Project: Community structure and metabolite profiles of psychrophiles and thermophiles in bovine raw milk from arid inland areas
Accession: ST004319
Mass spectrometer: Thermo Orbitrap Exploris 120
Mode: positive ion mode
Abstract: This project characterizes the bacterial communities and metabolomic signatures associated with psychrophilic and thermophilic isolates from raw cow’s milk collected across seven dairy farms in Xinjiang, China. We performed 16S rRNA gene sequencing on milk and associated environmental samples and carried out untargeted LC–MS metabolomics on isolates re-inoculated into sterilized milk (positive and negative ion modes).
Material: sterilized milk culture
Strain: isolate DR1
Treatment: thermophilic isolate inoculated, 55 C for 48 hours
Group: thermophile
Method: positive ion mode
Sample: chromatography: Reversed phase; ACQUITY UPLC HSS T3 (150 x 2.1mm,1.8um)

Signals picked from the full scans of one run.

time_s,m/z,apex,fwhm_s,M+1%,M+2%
379,688.455,1.1e5,4,-,-
379,597.489,9.6e4,3,-,-
379,123.092,8.5e4,9,-,-
379,600.473,7.7e4,3,-,-
379,229.144,7.0e4,1,-,-
379,128.071,6.8e4,4,-,-
380,398.342,4.1e5,33,-,-
380,237.661,3.8e5,3,-,-
380,313.275,2.0e5,55,-,-
380,254.249,1.6e5,14,-,-
380,251.201,1.5e5,5,-,-
380,762.600,1.2e5,17,-,-
380,275.202,7.8e4,2,-,-
380,677.373,1.4e5,2,-,-
380,237.222,1.3e5,5,-,-
380,240.233,1.2e5,13,-,-
380,326.379,8.8e4,3,-,-
380,372.348,4.2e5,2,30,-
380,343.287,3.0e5,30,53,-
380,255.233,2.7e5,4,-,-
380,282.280,2.1e5,13,-,-
380,447.100,2.0e5,14,-,-
380,470.707,1.9e5,2,-,-
380,100.943,1.7e5,2,-,-
380,137.108,7.6e4,2,-,-
380,675.678,5.3e5,11,-,-
380,801.687,2.6e5,40,-,-
380,788.673,2.4e5,31,-,-
380,698.632,1.5e5,9,-,-
380,390.299,1.4e5,7,-,-
380,824.656,1.0e5,4,-,-
380,409.203,8.2e4,5,-,-
381,874.487,2.0e5,2,-,-
381,414.382,1.2e5,22,-,-
381,663.492,1.1e5,3,-,-
381,394.405,1.1e5,2,-,-
381,584.453,2.7e5,2,46,-
381,382.405,2.1e5,2,-,-
381,268.264,1.8e5,7,-,-
381,808.582,1.0e5,4,-,-
381,700.646,9.7e4,2,-,-
381,215.126,9.6e4,4,-,-
381,814.690,5.7e5,61,-,-
381,342.375,9.4e4,8,-,-
381,658.511,7.5e4,2,-,-
382,327.079,4.1e5,3,-,-
382,413.380,3.4e5,44,-,-
382,398.843,2.8e5,19,-,-
382,385.334,2.8e5,4,-,-
382,438.267,1.8e5,9,-,-
382,578.523,1.6e5,36,-,-
382,711.477,1.2e5,3,-,-
382,648.102,1.1e5,3,125,-
382,487.299,8.6e4,4,-,-
382,787.671,3.9e5,47,-,-
382,392.342,2.2e5,15,-,-
382,633.427,1.3e5,6,-,-
382,623.305,1.2e5,2,-,-
382,617.099,9.2e4,3,-,-
382,596.903,8.3e4,3,-,-
382,459.357,6.6e5,2,30,-
382,309.076,3.8e5,2,-,-
382,437.375,3.4e5,3,47,-
382,339.367,2.0e5,7,-,-
382,681.213,2.0e5,2,-,-
382,407.848,1.7e5,18,-,-
382,946.781,1.6e5,3,66,-
382,296.332,1.3e5,4,-,-
382,212.202,1.2e5,8,-,-
382,676.493,1.1e5,2,-,-
382,104.107,1.0e5,3,-,-
382,191.180,9.0e4,2,-,-
382,193.159,6.8e4,2,-,-
382,184.074,6.7e4,3,-,-
383,837.212,2.7e5,2,69,-
383,563.172,2.5e5,2,-,-
383,338.392,1.5e5,6,-,-
383,191.144,1.2e5,3,-,-
383,600.473,9.0e4,3,-,-
383,399.361,3.5e5,5,-,-
383,699.224,2.9e5,2,45,-
383,219.196,1.4e5,2,-,-
383,619.087,1.4e5,2,-,-
383,468.313,1.3e5,2,-,-
383,555.378,9.2e4,3,-,-
383,383.205,8.7e4,5,-,-
383,231.125,8.0e4,2,-,-
383,316.988,7.7e4,2,-,-
383,702.507,7.3e4,4,-,-
383,251.165,2.6e5,3,-,-
383,704.580,2.1e5,32,-,-
383,815.640,9.7e4,3,-,-
383,113.017,9.6e4,2,-,-
383,417.242,9.5e4,11,-,-
383,393.241,1.4e5,33,-,-
383,549.119,1.1e5,2,-,-
383,123.092,1.0e5,4,-,-
383,127.039,9.2e4,4,-,-
383,145.050,7.4e4,3,-,-
384,374.267,3.7e5,2,-,-
384,241.178,2.0e5,3,-,-
384,224.989,1.2e5,6,-,-
384,251.178,9.2e4,2,-,-
384,766.561,1.1e5,1,-,-
384,610.218,9.2e4,5,-,-
384,219.138,8.9e4,3,-,-
384,244.191,8.4e4,4,-,-
384,202.181,6.9e4,2,-,-
384,279.232,3.1e5,4,26,-
384,340.393,3.0e5,3,-,-
384,369.353,1.4e5,44,-,-
384,812.616,1.3e5,6,-,-
384,772.586,1.0e5,12,-,-
384,556.421,9.6e4,1,-,-
384,734.571,7.9e4,3,-,-
385,618.752,1.5e5,5,-,-
385,746.569,1.4e5,17,-,-
385,238.217,1.2e5,6,-,-
385,207.138,8.2e4,3,-,-
385,409.202,1.6e5,4,-,-
385,407.347,2.5e5,30,-,-
385,356.390,2.0e5,2,-,-
385,426.432,1.5e5,2,-,-
385,400.363,1.1e5,3,-,-
385,296.295,1.1e5,14,-,-
385,617.434,1.0e5,4,-,-
385,332.260,9.8e4,1,-,-
385,817.653,9.7e4,6,-,-
385,392.315,9.6e4,4,-,-
385,129.066,9.5e4,4,-,-
385,445.369,7.7e4,2,-,-
386,758.570,3.7e5,52,46,-
386,741.526,1.2e5,13,-,-
386,400.379,1.2e5,3,-,-
386,537.381,1.0e5,3,-,-
386,192.085,8.8e4,4,-,-
386,370.369,8.5e4,4,-,-
386,230.249,7.0e4,5,-,-
386,150.027,7.0e4,5,-,-
386,378.324,6.9e4,2,-,-
386,597.489,1.1e5,12,-,-
386,598.399,9.1e4,1,-,-
386,549.489,7.7e4,6,-,-
386,680.520,7.6e4,2,-,-
386,539.858,1.2e5,2,-,-
386,399.851,1.2e5,7,-,-
386,423.275,1.1e5,7,-,-
386,371.317,1.1e5,5,-,-
386,310.311,1.0e5,3,-,-
386,392.843,9.4e4,5,-,-
386,676.492,8.8e4,4,-,-
386,432.356,8.6e4,4,-,-
386,671.639,6.1e4,2,-,-
386,308.129,3.5e5,2,23,-
386,267.173,2.4e5,3,-,-
386,619.086,1.6e5,2,-,-
386,343.788,1.4e5,9,-,-
386,269.212,1.3e5,3,-,-
386,604.411,1.2e5,3,70,-
386,213.114,1.1e5,13,-,-
386,289.155,1.1e5,2,-,-
386,487.093,1.1e5,4,-,-
387,667.784,1.1e5,5,-,-
387,769.557,9.1e4,2,-,-
387,671.432,7.9e4,2,-,-
387,392.288,7.6e4,3,-,-
387,229.200,7.0e4,3,-,-
387,342.300,6.4e4,3,-,-
387,363.374,3.4e5,3,-,-
387,394.405,2.6e5,3,-,-
387,330.099,2.4e5,3,-,-
387,468.386,1.8e5,4,-,-
387,468.312,1.2e5,3,-,-
387,158.962,1.2e5,4,-,-
387,960.797,1.1e5,4,-,-
387,284.322,7.8e4,1,-,-
387,602.425,6.6e4,4,-,-
387,515.368,3.0e5,1,49,-
387,297.243,1.6e5,4,-,-
387,319.226,1.6e5,3,-,-
387,364.378,1.5e5,2,-,-
387,850.224,1.3e5,3,-,-
387,274.094,1.2e5,3,-,-
387,658.512,1.1e5,10,-,-
387,604.076,9.4e4,5,-,-
387,538.621,8.2e4,1,-,-
387,313.238,6.6e4,2,-,-
388,318.242,3.1e5,4,-,-
388,437.195,1.2e5,12,-,-
388,222.099,1.1e5,2,-,-
388,682.126,9.1e4,3,-,-
388,445.368,9.1e4,3,-,-
388,663.418,7.8e4,3,-,-
388,484.386,7.7e4,3,-,-
388,815.640,7.7e4,3,-,-
388,853.671,6.8e4,2,-,-
388,137.108,6.7e4,2,-,-
388,271.228,4.1e5,5,17,-
388,409.384,3.6e5,29,-,-
388,517.845,1.3e5,3,-,-
